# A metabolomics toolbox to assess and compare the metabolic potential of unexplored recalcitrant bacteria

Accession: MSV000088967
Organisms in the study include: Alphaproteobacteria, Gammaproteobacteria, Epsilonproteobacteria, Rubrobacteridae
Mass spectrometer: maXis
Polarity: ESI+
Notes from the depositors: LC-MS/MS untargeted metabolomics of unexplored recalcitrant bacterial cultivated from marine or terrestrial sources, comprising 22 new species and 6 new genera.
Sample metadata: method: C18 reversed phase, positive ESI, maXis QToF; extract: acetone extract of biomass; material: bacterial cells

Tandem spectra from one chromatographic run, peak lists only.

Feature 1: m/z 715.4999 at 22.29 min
137.070 [10] | 309.280 [17] | 311.294 [14] | 713.518 [60] | 713.581 [64] | 715.499 [999]

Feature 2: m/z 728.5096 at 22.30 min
446.231 [44] | 693.483 [13] | 728.505 [999]

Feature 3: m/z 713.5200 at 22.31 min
137.070 [146] | 309.279 [292] | 311.297 [259] | 599.499 [79] | 713.518 [999]

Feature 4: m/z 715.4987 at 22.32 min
137.069 [10] | 309.278 [19] | 311.295 [16] | 312.299 [8] | 713.519 [42] | 713.581 [42] | 715.497 [999]

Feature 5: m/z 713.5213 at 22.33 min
137.069 [229] | 309.280 [657] | 311.295 [857] | 312.298 [165] | 713.519 [999]

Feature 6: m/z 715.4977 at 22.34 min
84.081 [5] | 137.069 [12] | 309.279 [25] | 310.283 [6] | 311.296 [20] | 312.298 [7] | 713.515 [18] | 713.580 [34] |
715.497 [999]

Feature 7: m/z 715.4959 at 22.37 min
137.069 [8] | 309.280 [21] | 310.282 [8] | 311.295 [19] | 312.298 [7] | 713.521 [7] | 713.581 [46] | 715.497 [999]

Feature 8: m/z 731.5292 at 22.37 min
84.081 [125] | 728.501 [54] | 729.008 [601] | 729.505 [484] | 729.609 [101] | 730.011 [180] | 731.529 [999]

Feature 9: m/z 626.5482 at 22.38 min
626.548 [999]

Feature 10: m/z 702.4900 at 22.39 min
70.065 [182] | 90.977 [74] | 115.087 [100] | 137.069 [86] | 226.952 [89] | 362.926 [59] | 405.347 [76] | 423.360 [52] |
702.489 [999]

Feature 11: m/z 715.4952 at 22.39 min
309.279 [17] | 311.296 [18] | 312.298 [5] | 713.583 [32] | 715.498 [999]

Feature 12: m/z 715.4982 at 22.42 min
137.068 [9] | 309.279 [18] | 311.295 [23] | 713.582 [30] | 715.497 [999]

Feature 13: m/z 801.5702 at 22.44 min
735.562 [122] | 736.567 [52] | 745.644 [86] | 747.664 [104] | 801.571 [999]

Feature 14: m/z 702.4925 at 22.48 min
70.065 [138] | 90.976 [85] | 115.087 [129] | 137.069 [106] | 226.951 [108] | 362.929 [66] | 405.348 [57] | 423.358 [97] |
702.489 [999]

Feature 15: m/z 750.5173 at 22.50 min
715.497 [524] | 715.998 [349] | 716.500 [192] | 717.000 [65] | 750.518 [999]

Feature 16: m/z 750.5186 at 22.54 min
715.497 [157] | 715.999 [158] | 716.500 [72] | 750.518 [999]

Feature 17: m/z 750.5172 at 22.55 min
693.612 [22] | 715.495 [110] | 715.999 [79] | 716.499 [41] | 750.518 [999]

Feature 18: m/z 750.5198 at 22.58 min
110.097 [19] | 693.615 [18] | 715.497 [57] | 716.001 [60] | 748.043 [18] | 750.519 [999]

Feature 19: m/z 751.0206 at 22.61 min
693.614 [24] | 715.494 [26] | 716.001 [22] | 716.502 [22] | 751.020 [999]

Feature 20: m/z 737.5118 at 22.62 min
679.599 [37] | 735.564 [104] | 737.511 [999]

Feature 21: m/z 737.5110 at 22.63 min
309.279 [24] | 311.293 [25] | 439.291 [24] | 735.559 [71] | 737.510 [999]

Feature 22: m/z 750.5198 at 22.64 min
309.280 [20] | 693.610 [19] | 715.498 [28] | 750.518 [999]

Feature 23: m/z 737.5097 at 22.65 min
311.295 [21] | 735.561 [51] | 737.511 [999]

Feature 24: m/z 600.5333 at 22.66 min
600.532 [999]

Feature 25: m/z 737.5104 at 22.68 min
70.065 [9] | 309.280 [16] | 311.294 [20] | 439.289 [10] | 679.598 [9] | 735.561 [28] | 737.510 [999]

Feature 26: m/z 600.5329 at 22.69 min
600.532 [999]

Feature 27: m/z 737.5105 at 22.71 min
70.066 [11] | 96.081 [8] | 309.280 [18] | 311.295 [23] | 735.561 [19] | 737.510 [999]

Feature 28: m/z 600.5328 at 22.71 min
600.532 [999]

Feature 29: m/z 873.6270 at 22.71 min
873.628 [999]

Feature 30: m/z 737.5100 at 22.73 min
309.279 [13] | 311.295 [19] | 312.299 [7] | 600.535 [9] | 735.564 [16] | 737.510 [999]
